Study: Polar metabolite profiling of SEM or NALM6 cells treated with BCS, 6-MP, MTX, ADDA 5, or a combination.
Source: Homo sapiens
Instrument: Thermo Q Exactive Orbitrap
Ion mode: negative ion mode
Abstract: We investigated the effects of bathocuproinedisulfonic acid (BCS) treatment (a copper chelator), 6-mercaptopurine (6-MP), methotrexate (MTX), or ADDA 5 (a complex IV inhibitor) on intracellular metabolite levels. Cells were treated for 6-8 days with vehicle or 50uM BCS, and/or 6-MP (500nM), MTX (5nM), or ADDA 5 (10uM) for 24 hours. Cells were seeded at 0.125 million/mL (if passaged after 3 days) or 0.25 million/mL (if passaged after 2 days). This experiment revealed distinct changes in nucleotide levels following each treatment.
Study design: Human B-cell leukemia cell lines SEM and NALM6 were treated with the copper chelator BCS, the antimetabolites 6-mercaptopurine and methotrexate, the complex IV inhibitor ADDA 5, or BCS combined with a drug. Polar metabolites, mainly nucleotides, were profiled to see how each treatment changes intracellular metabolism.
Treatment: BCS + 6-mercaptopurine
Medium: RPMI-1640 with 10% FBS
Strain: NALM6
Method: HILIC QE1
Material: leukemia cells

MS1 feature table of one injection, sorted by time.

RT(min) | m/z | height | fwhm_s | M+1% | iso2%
7.67 | 333.028 | 7.9e5 | 4 | - | -
7.67 | 249.026 | 7.7e5 | 5 | - | -
7.67 | 306.052 | 7.3e5 | 5 | - | -
7.67 | 334.077 | 7.3e5 | 6 | - | -
7.67 | 345.028 | 7.2e5 | 4 | - | -
7.67 | 419.065 | 7.1e5 | 6 | - | -
7.67 | 377.054 | 7.1e5 | 4 | - | -
7.67 | 260.993 | 7.0e5 | 5 | - | -
7.67 | 269.015 | 6.9e5 | 4 | - | -
7.67 | 334.047 | 6.9e5 | 4 | - | -
7.67 | 409.046 | 6.8e5 | 5 | - | -
7.67 | 361.023 | 6.8e5 | 4 | - | -
7.67 | 337.014 | 6.6e5 | 4 | - | -
7.67 | 465.070 | 6.4e5 | 5 | - | -
7.67 | 380.065 | 6.4e5 | 4 | - | -
7.67 | 116.983 | 6.3e5 | 6 | - | -
7.67 | 229.036 | 6.2e5 | 5 | - | -
7.67 | 467.086 | 6.1e5 | 4 | - | -
7.67 | 576.032 | 6.1e5 | 9 | - | -
7.67 | 321.047 | 6.0e5 | 5 | - | -
7.67 | 330.048 | 5.7e5 | 6 | - | -
7.67 | 248.078 | 5.5e5 | 5 | - | -
7.67 | 438.094 | 5.4e5 | 4 | - | -
7.67 | 444.008 | 5.3e5 | 5 | - | -
7.67 | 294.084 | 5.3e5 | 5 | - | -
7.67 | 350.976 | 5.2e5 | 13 | - | -
7.67 | 272.089 | 5.1e5 | 5 | - | -
7.67 | 387.105 | 5.1e5 | 8 | - | -
7.67 | 303.036 | 5.0e5 | 5 | - | -
7.67 | 454.057 | 4.9e5 | 8 | - | -
7.67 | 262.057 | 4.8e5 | 13 | - | -
7.67 | 382.068 | 4.8e5 | 5 | - | -
7.67 | 378.037 | 4.7e5 | 5 | - | -
7.72 | 306.986 | 5.3e6 | 4 | - | -
7.72 | 257.982 | 3.3e6 | 5 | - | -
7.72 | 245.031 | 2.1e6 | 4 | - | -
7.72 | 233.067 | 6.5e5 | 5 | - | -
7.78 | 85.004 | 8.7e5 | 10 | - | -
7.80 | 257.982 | 5.0e6 | 3 | 15 | 16
7.80 | 226.997 | 4.4e6 | 3 | - | -
7.80 | 127.051 | 3.8e6 | 6 | - | -
7.80 | 245.031 | 3.5e6 | 3 | - | -
7.80 | 265.057 | 2.7e6 | 3 | - | -
7.80 | 217.047 | 2.6e6 | 6 | - | -
7.80 | 331.072 | 2.2e6 | 3 | - | -
7.80 | 320.063 | 1.9e6 | 3 | - | -
7.80 | 249.062 | 1.9e6 | 3 | - | -
7.80 | 349.059 | 1.6e6 | 5 | 13 | -
7.80 | 335.063 | 1.5e6 | 3 | - | -
7.80 | 662.104 | 1.5e6 | 6 | 15 | -
7.80 | 228.994 | 1.4e6 | 3 | - | -
7.80 | 247.046 | 1.4e6 | 4 | - | -
7.80 | 80.965 | 1.1e6 | 16 | - | -
7.80 | 203.020 | 1.0e6 | 13 | - | -
7.80 | 337.042 | 1.0e6 | 7 | - | -
7.80 | 109.041 | 9.3e5 | 8 | - | -
7.80 | 126.020 | 9.0e5 | 11 | - | -
7.80 | 302.052 | 8.9e5 | 4 | - | -
7.80 | 123.009 | 8.2e5 | 35 | - | -
7.80 | 110.025 | 7.9e5 | 11 | - | -
7.80 | 231.063 | 7.4e5 | 4 | - | -
7.80 | 230.067 | 7.2e5 | 5 | - | -
7.80 | 110.991 | 6.9e5 | 11 | - | -
7.80 | 255.993 | 6.6e5 | 4 | - | -
7.80 | 233.067 | 6.4e5 | 3 | - | -
7.80 | 100.041 | 6.2e5 | 16 | - | -
7.80 | 235.046 | 6.2e5 | 5 | - | -
7.80 | 231.051 | 5.6e5 | 4 | - | -
7.80 | 198.004 | 5.3e5 | 8 | - | -
7.80 | 179.056 | 5.1e5 | 11 | - | -
7.80 | 292.068 | 5.1e5 | 13 | - | -
7.80 | 247.094 | 5.0e5 | 5 | - | -
7.80 | 320.965 | 4.9e5 | 5 | - | -
7.80 | 251.078 | 4.9e5 | 5 | - | -
7.80 | 281.471 | 4.8e5 | 7 | 33 | -
7.80 | 125.036 | 4.8e5 | 6 | - | -
7.80 | 245.078 | 4.8e5 | 4 | - | -
7.80 | 129.031 | 4.7e5 | 8 | - | -
7.83 | 84.009 | 8.2e5 | 6 | - | -
7.86 | 226.997 | 2.4e6 | 3 | - | -
7.86 | 119.035 | 1.1e6 | 8 | - | -
7.86 | 228.994 | 8.7e5 | 3 | - | -
7.88 | 101.025 | 3.3e6 | 8 | - | -
7.88 | 151.004 | 2.3e6 | 10 | - | -
7.88 | 175.031 | 1.4e6 | 5 | - | -
7.88 | 126.003 | 1.2e6 | 5 | - | -
7.88 | 125.011 | 5.9e5 | 8 | - | -
7.91 | 73.017 | 2.2e6 | 5 | - | -
7.96 | 257.982 | 6.0e6 | 7 | - | -
7.96 | 169.014 | 4.8e6 | 8 | - | -
7.96 | 563.949 | 4.3e6 | 4 | 37 | 14
7.96 | 245.031 | 3.5e6 | 4 | 12 | -
7.96 | 385.063 | 3.3e6 | 4 | - | -
7.96 | 331.072 | 3.2e6 | 4 | 13 | -
7.96 | 322.022 | 2.9e6 | 3 | 14 | -
7.96 | 71.014 | 2.5e6 | 6 | - | -
7.96 | 382.965 | 2.1e6 | 4 | - | -
7.96 | 456.025 | 2.1e6 | 4 | - | -
7.96 | 249.062 | 2.1e6 | 6 | - | -
7.96 | 406.009 | 1.7e6 | 10 | - | -
7.96 | 375.003 | 1.6e6 | 4 | - | -
7.96 | 393.049 | 1.6e6 | 4 | - | -
7.96 | 570.998 | 1.5e6 | 4 | 29 | -
7.96 | 253.002 | 1.4e6 | 13 | - | -
7.96 | 229.976 | 1.4e6 | 6 | - | -
7.96 | 265.057 | 1.3e6 | 4 | - | -
7.96 | 231.062 | 1.2e6 | 8 | - | -
7.96 | 320.063 | 1.2e6 | 6 | - | -
7.96 | 343.042 | 1.2e6 | 4 | - | -
7.96 | 271.005 | 1.1e6 | 4 | - | -
7.96 | 371.019 | 1.1e6 | 4 | - | -
7.96 | 308.982 | 1.1e6 | 4 | - | -
7.96 | 259.985 | 1.0e6 | 6 | - | -
7.96 | 255.233 | 9.9e5 | 6 | - | -
7.96 | 261.062 | 9.8e5 | 4 | - | -
7.96 | 266.089 | 9.5e5 | 7 | - | -
7.96 | 136.040 | 9.3e5 | 26 | - | -
7.96 | 379.052 | 9.1e5 | 3 | - | -
7.96 | 393.014 | 8.9e5 | 4 | - | -
7.96 | 364.053 | 8.8e5 | 4 | - | -
7.96 | 234.992 | 8.2e5 | 8 | - | -
7.96 | 276.988 | 7.8e5 | 5 | - | -
7.96 | 387.038 | 7.8e5 | 5 | - | -
7.96 | 393.079 | 7.5e5 | 5 | - | -
7.96 | 235.046 | 7.1e5 | 4 | - | -
7.96 | 609.936 | 7.1e5 | 4 | - | -
7.96 | 347.043 | 6.5e5 | 4 | - | -
7.96 | 230.067 | 5.9e5 | 4 | - | -
7.96 | 334.077 | 5.5e5 | 4 | - | -
7.96 | 389.034 | 5.5e5 | 4 | - | -
7.96 | 91.727 | 5.5e5 | 6 | - | -
7.96 | 392.053 | 5.2e5 | 4 | - | -
7.96 | 293.176 | 5.2e5 | 4 | - | -
7.96 | 350.049 | 5.1e5 | 5 | - | -
7.96 | 237.481 | 5.0e5 | 5 | - | -
7.96 | 339.058 | 5.0e5 | 10 | - | -
7.96 | 289.068 | 5.0e5 | 5 | - | -
7.96 | 449.075 | 4.9e5 | 5 | - | -
7.96 | 429.049 | 4.7e5 | 4 | - | -
7.96 | 260.993 | 4.6e5 | 6 | - | -
7.96 | 276.073 | 4.6e5 | 5 | - | -
7.99 | 173.010 | 6.3e6 | 19 | - | -
7.99 | 111.009 | 5.0e6 | 11 | - | -
7.99 | 208.986 | 3.2e6 | 13 | - | -
7.99 | 226.997 | 1.0e6 | 8 | - | -
8.02 | 112.988 | 5.7e6 | 8 | - | -
8.02 | 85.030 | 2.5e6 | 8 | - | -
8.02 | 365.037 | 2.0e6 | 8 | 13 | -
8.02 | 349.042 | 8.6e5 | 10 | 38 | -
8.02 | 265.021 | 6.4e5 | 6 | - | -
8.02 | 333.047 | 4.7e5 | 5 | - | -
8.02 | 231.051 | 4.7e5 | 5 | - | -
8.04 | 233.030 | 5.3e5 | 10 | - | -
8.07 | 321.001 | 5.1e5 | 5 | - | -
8.07 | 246.062 | 4.7e5 | 5 | - | -
8.10 | 211.002 | 2.0e6 | 26 | - | -
8.10 | 212.999 | 7.4e5 | 11 | - | -
8.15 | 103.004 | 1.5e6 | 24 | - | -
8.18 | 197.003 | 1.4e6 | 22 | - | -
8.18 | 348.058 | 1.0e6 | 8 | - | -
8.18 | 124.988 | 1.0e6 | 5 | - | -
8.18 | 128.007 | 1.0e6 | 6 | - | -
8.18 | 134.048 | 9.0e5 | 8 | - | -
8.18 | 231.051 | 8.9e5 | 6 | - | -
8.18 | 354.996 | 8.4e5 | 5 | - | -
8.18 | 262.077 | 7.4e5 | 6 | - | -
8.18 | 231.062 | 6.7e5 | 6 | - | -
8.18 | 397.111 | 6.6e5 | 6 | - | -
8.18 | 248.049 | 6.3e5 | 4 | - | -
8.18 | 98.025 | 5.8e5 | 6 | - | -
8.18 | 341.073 | 5.5e5 | 5 | - | -
8.21 | 112.988 | 6.5e6 | 8 | - | -
8.21 | 99.009 | 6.0e6 | 8 | - | -
8.21 | 145.062 | 1.9e6 | 6 | - | -
8.21 | 157.014 | 1.8e6 | 5 | - | -
8.21 | 122.025 | 8.7e5 | 8 | - | -
8.21 | 152.989 | 7.4e5 | 6 | - | -
8.22 | 389.013 | 1.2e6 | 25 | 18 | -
8.23 | 261.073 | 6.3e6 | 6 | - | -
8.23 | 327.048 | 5.4e6 | 6 | 15 | 1
8.23 | 277.057 | 5.2e6 | 3 | - | -
8.23 | 306.986 | 5.0e6 | 6 | 16 | -
8.23 | 257.982 | 4.1e6 | 5 | 16 | 10
8.23 | 607.939 | 4.0e6 | 16 | 26 | -
8.23 | 247.046 | 3.3e6 | 5 | - | -
8.23 | 255.063 | 2.5e6 | 6 | - | -
8.23 | 337.090 | 2.3e6 | 6 | 12 | -
8.23 | 353.993 | 2.0e6 | 8 | - | -
8.23 | 303.466 | 1.6e6 | 8 | - | -
8.23 | 432.061 | 1.2e6 | 6 | 12 | -
8.23 | 212.999 | 1.0e6 | 11 | - | -
8.23 | 254.992 | 9.9e5 | 6 | - | -
8.23 | 528.024 | 8.9e5 | 10 | 24 | -
8.23 | 167.989 | 7.1e5 | 13 | - | -
8.23 | 131.035 | 5.5e5 | 21 | - | -
8.23 | 263.003 | 5.0e5 | 5 | - | -
8.23 | 224.044 | 4.8e5 | 5 | - | -
8.23 | 330.048 | 4.6e5 | 5 | - | -
8.31 | 247.046 | 4.0e6 | 3 | - | -
8.31 | 261.073 | 3.0e6 | 3 | - | -
8.31 | 175.038 | 2.8e6 | 8 | - | -
8.31 | 124.007 | 2.8e6 | 10 | - | -
8.31 | 174.963 | 2.4e6 | 5 | - | -
8.31 | 152.060 | 2.1e6 | 11 | - | -
8.31 | 163.025 | 1.7e6 | 16 | - | -
8.31 | 255.063 | 1.5e6 | 3 | 22 | -
8.31 | 534.124 | 1.2e6 | 7 | - | -
8.31 | 292.068 | 1.2e6 | 6 | - | -
8.31 | 131.046 | 9.3e5 | 11 | - | -
8.31 | 291.073 | 7.8e5 | 4 | - | -
8.31 | 245.031 | 6.2e5 | 4 | - | -
8.31 | 73.030 | 6.2e5 | 8 | - | -
8.31 | 263.041 | 5.2e5 | 4 | - | -
8.31 | 117.008 | 5.1e5 | 8 | - | -
8.31 | 83.025 | 4.8e5 | 16 | - | -
8.31 | 229.046 | 4.7e5 | 4 | - | -
8.37 | 119.035 | 1.7e6 | 13 | - | -
8.37 | 83.014 | 1.7e6 | 34 | - | -
8.37 | 80.965 | 1.4e6 | 13 | - | -
8.37 | 161.009 | 1.4e6 | 14 | - | -
8.37 | 116.983 | 9.1e5 | 6 | - | -
8.37 | 175.039 | 8.7e5 | 10 | - | -
8.37 | 208.046 | 6.2e5 | 8 | - | -
8.37 | 337.042 | 6.0e5 | 3 | - | -
8.37 | 88.012 | 5.7e5 | 8 | - | -
8.39 | 111.009 | 6.0e6 | 11 | - | -
8.39 | 101.024 | 5.7e6 | 11 | - | -
8.39 | 85.030 | 2.4e6 | 14 | - | -
8.39 | 170.010 | 7.6e5 | 24 | - | -
8.39 | 133.014 | 6.5e5 | 21 | - | -
8.39 | 76.970 | 4.8e5 | 8 | - | -
8.42 | 306.986 | 6.3e6 | 8 | 12 | -
8.42 | 154.999 | 6.2e6 | 19 | 7 | -
8.42 | 257.982 | 5.9e6 | 8 | 17 | 17
8.42 | 169.992 | 4.6e6 | 42 | - | -
8.42 | 406.009 | 4.2e6 | 5 | 14 | 1
8.42 | 214.049 | 4.1e6 | 8 | - | -
8.42 | 209.030 | 3.7e6 | 13 | - | -
8.42 | 305.052 | 3.5e6 | 9 | - | -
8.42 | 113.025 | 3.4e6 | 6 | - | -
8.42 | 374.042 | 3.2e6 | 6 | - | -
8.42 | 229.977 | 3.0e6 | 8 | 12 | -
8.42 | 321.047 | 2.9e6 | 11 | 13 | 3
8.42 | 323.062 | 2.7e6 | 8 | - | -
8.42 | 219.051 | 2.4e6 | 10 | - | -
8.42 | 393.049 | 2.3e6 | 8 | - | -
8.42 | 74.025 | 2.2e6 | 14 | - | -
8.42 | 104.035 | 2.0e6 | 10 | - | -
8.42 | 96.970 | 1.7e6 | 13 | - | -
8.42 | 141.019 | 1.6e6 | 10 | - | -
8.42 | 190.036 | 1.5e6 | 16 | - | -
8.42 | 344.060 | 1.5e6 | 5 | - | -
8.42 | 390.082 | 1.2e6 | 6 | 42 | -
8.42 | 409.099 | 1.2e6 | 9 | - | -
8.42 | 169.014 | 1.1e6 | 13 | - | -
8.42 | 382.025 | 1.1e6 | 8 | - | -
8.42 | 152.989 | 1.0e6 | 13 | - | -
8.42 | 135.057 | 9.8e5 | 6 | - | -
8.42 | 338.073 | 9.4e5 | 4 | - | -
8.42 | 262.018 | 9.1e5 | 9 | - | -
8.42 | 168.012 | 9.0e5 | 16 | - | -
8.42 | 339.057 | 8.4e5 | 8 | - | -
8.42 | 349.042 | 8.0e5 | 6 | - | -
8.42 | 332.063 | 7.7e5 | 8 | 27 | -
8.42 | 168.028 | 7.5e5 | 13 | - | -
8.42 | 130.015 | 7.3e5 | 14 | - | -
8.42 | 185.987 | 7.3e5 | 11 | - | -
8.42 | 231.051 | 7.1e5 | 8 | - | -
8.42 | 153.020 | 6.7e5 | 13 | - | -
8.42 | 265.057 | 6.6e5 | 12 | - | -
8.42 | 98.025 | 6.3e5 | 10 | - | -
8.42 | 389.034 | 6.2e5 | 6 | - | -
8.42 | 374.085 | 6.2e5 | 5 | - | -
8.42 | 200.998 | 5.8e5 | 14 | - | -
8.42 | 293.052 | 5.6e5 | 12 | - | -
8.42 | 317.032 | 5.6e5 | 9 | - | -
8.42 | 234.992 | 5.5e5 | 4 | - | -
8.42 | 114.020 | 5.4e5 | 19 | - | -
8.42 | 128.007 | 5.3e5 | 6 | - | -
8.42 | 392.065 | 5.2e5 | 7 | - | -
8.42 | 489.071 | 5.1e5 | 8 | - | -
8.42 | 201.040 | 4.8e5 | 6 | - | -
8.42 | 392.053 | 4.8e5 | 9 | - | -
8.42 | 405.068 | 4.6e5 | 9 | - | -
8.44 | 385.063 | 3.4e6 | 11 | 14 | 10
8.44 | 327.034 | 4.8e5 | 6 | - | -
8.45 | 573.032 | 2.2e6 | 9 | 22 | 3
8.45 | 366.971 | 1.6e6 | 7 | - | -
8.45 | 189.004 | 1.2e6 | 11 | - | -
8.45 | 140.035 | 1.1e6 | 6 | - | -
8.45 | 294.083 | 1.0e6 | 10 | - | -
8.45 | 174.041 | 8.9e5 | 22 | - | -
8.45 | 85.004 | 8.4e5 | 21 | - | -
8.45 | 322.981 | 7.7e5 | 4 | 36 | -
8.45 | 125.024 | 7.5e5 | 8 | - | -
8.45 | 426.938 | 7.4e5 | 9 | - | -
8.45 | 199.991 | 6.4e5 | 10 | - | -
8.45 | 212.075 | 5.5e5 | 6 | - | -
8.45 | 163.052 | 5.2e5 | 8 | - | -
8.45 | 150.043 | 5.2e5 | 6 | - | -
8.45 | 167.004 | 4.9e5 | 11 | - | -
8.45 | 108.022 | 4.8e5 | 8 | - | -
8.47 | 183.013 | 5.2e5 | 13 | - | -
8.47 | 287.041 | 5.0e5 | 6 | - | -
8.50 | 309.019 | 6.2e6 | 7 | 13 | 6
8.50 | 396.999 | 3.2e6 | 10 | 16 | 6
8.50 | 175.019 | 3.0e6 | 5 | - | -
8.50 | 382.966 | 1.0e6 | 12 | 16 | -
8.50 | 278.999 | 8.8e5 | 4 | - | -
8.50 | 353.009 | 6.0e5 | 10 | - | -
8.50 | 396.971 | 5.8e5 | 10 | - | -
8.50 | 276.988 | 5.3e5 | 8 | - | -
8.50 | 337.998 | 5.1e5 | 13 | - | -
8.50 | 397.965 | 4.8e5 | 18 | - | -
8.53 | 144.007 | 1.4e6 | 6 | - | -
8.61 | 307.065 | 6.5e6 | 6 | 11 | 3
8.61 | 347.039 | 6.5e6 | 6 | 8 | -
8.61 | 257.982 | 6.5e6 | 6 | - | -
8.61 | 306.986 | 6.0e6 | 6 | - | -
8.61 | 261.073 | 3.2e6 | 3 | 12 | -
8.61 | 675.070 | 3.1e6 | 6 | 32 | 9
8.61 | 413.067 | 2.7e6 | 6 | 19 | -
8.61 | 327.047 | 2.7e6 | 3 | - | -
8.61 | 320.063 | 2.5e6 | 6 | - | -
8.61 | 396.961 | 2.5e6 | 6 | - | -
8.61 | 137.041 | 2.0e6 | 8 | - | -
8.61 | 136.041 | 1.9e6 | 24 | - | -
8.61 | 558.066 | 1.8e6 | 6 | 21 | 3
8.61 | 569.013 | 1.7e6 | 6 | 18 | -
8.61 | 366.971 | 1.4e6 | 16 | 21 | -
8.61 | 366.067 | 1.3e6 | 5 | 12 | -
8.61 | 132.030 | 1.3e6 | 10 | - | -
8.61 | 151.051 | 1.3e6 | 8 | - | -
8.61 | 150.044 | 1.3e6 | 8 | - | -
8.61 | 247.046 | 1.3e6 | 3 | - | -
8.61 | 291.084 | 1.3e6 | 10 | - | -
8.61 | 175.017 | 1.2e6 | 8 | - | -
8.61 | 294.083 | 1.2e6 | 3 | - | -
8.61 | 319.079 | 1.1e6 | 6 | 22 | -
8.61 | 251.024 | 1.1e6 | 6 | - | -
8.61 | 525.038 | 1.1e6 | 4 | 15 | -
8.61 | 335.017 | 1.1e6 | 8 | - | -
8.61 | 214.049 | 1.1e6 | 6 | - | -
8.61 | 259.985 | 1.0e6 | 6 | - | -
8.61 | 247.094 | 9.6e5 | 7 | - | -
8.61 | 169.014 | 9.2e5 | 8 | - | -
8.61 | 457.057 | 8.7e5 | 6 | - | -
8.61 | 341.045 | 8.5e5 | 6 | 6 | -
8.61 | 125.024 | 8.2e5 | 8 | - | -
8.61 | 121.041 | 8.1e5 | 8 | - | -
8.61 | 335.063 | 7.9e5 | 6 | - | -
8.61 | 411.051 | 7.8e5 | 10 | - | -
8.61 | 429.062 | 7.3e5 | 6 | - | -
8.61 | 265.057 | 7.2e5 | 3 | - | -
8.61 | 273.073 | 7.0e5 | 8 | - | -
8.61 | 261.062 | 6.6e5 | 6 | - | -
8.61 | 197.057 | 6.6e5 | 8 | - | -
8.61 | 225.052 | 6.5e5 | 6 | - | -
8.61 | 259.978 | 5.7e5 | 5 | - | -
8.61 | 589.027 | 5.3e5 | 14 | 53 | -
8.61 | 417.116 | 5.0e5 | 5 | - | -
8.61 | 678.074 | 5.0e5 | 9 | 17 | -
8.61 | 260.993 | 4.9e5 | 5 | - | -
8.61 | 290.100 | 4.8e5 | 4 | - | -
8.61 | 401.991 | 4.8e5 | 6 | - | -
8.61 | 473.081 | 4.7e5 | 5 | 11 | -
8.61 | 211.073 | 4.7e5 | 6 | - | -
8.61 | 362.994 | 4.6e5 | 3 | - | -
8.62 | 499.062 | 5.6e5 | 10 | 24 | -
8.63 | 123.999 | 4.6e6 | 10 | - | -
8.63 | 96.970 | 1.6e6 | 8 | - | -
8.63 | 78.959 | 1.5e6 | 6 | - | -
8.63 | 209.031 | 1.4e6 | 6 | - | -
8.63 | 118.051 | 1.3e6 | 8 | - | -
8.63 | 245.972 | 1.1e6 | 8 | 12 | -
8.63 | 196.062 | 1.0e6 | 18 | - | -
8.63 | 123.057 | 1.0e6 | 8 | - | -
8.63 | 181.062 | 9.1e5 | 10 | - | -
8.63 | 124.040 | 8.7e5 | 18 | - | -
8.63 | 157.014 | 8.4e5 | 13 | - | -
8.63 | 113.025 | 8.1e5 | 10 | - | -
8.63 | 179.046 | 8.0e5 | 10 | - | -
8.63 | 161.009 | 6.7e5 | 5 | - | -
8.63 | 123.009 | 6.4e5 | 37 | - | -
8.63 | 167.989 | 4.9e5 | 21 | - | -
8.63 | 185.987 | 4.7e5 | 19 | - | -
8.66 | 106.996 | 3.6e6 | 21 | - | -
8.66 | 391.034 | 3.5e6 | 3 | - | -
8.66 | 274.057 | 1.5e6 | 5 | - | -
8.66 | 566.980 | 1.5e6 | 10 | - | -
8.66 | 248.984 | 1.0e6 | 3 | - | -
8.66 | 229.012 | 7.0e5 | 5 | - | -
8.66 | 212.963 | 5.2e5 | 8 | - | -
8.66 | 325.998 | 5.1e5 | 8 | - | -
8.71 | 103.004 | 1.7e6 | 8 | - | -
8.71 | 477.072 | 4.7e5 | 15 | - | -
8.77 | 257.982 | 4.9e6 | 6 | - | -
8.77 | 506.059 | 3.1e6 | 5 | - | -
8.77 | 96.970 | 2.1e6 | 6 | - | -
8.77 | 112.988 | 1.9e6 | 5 | - | -
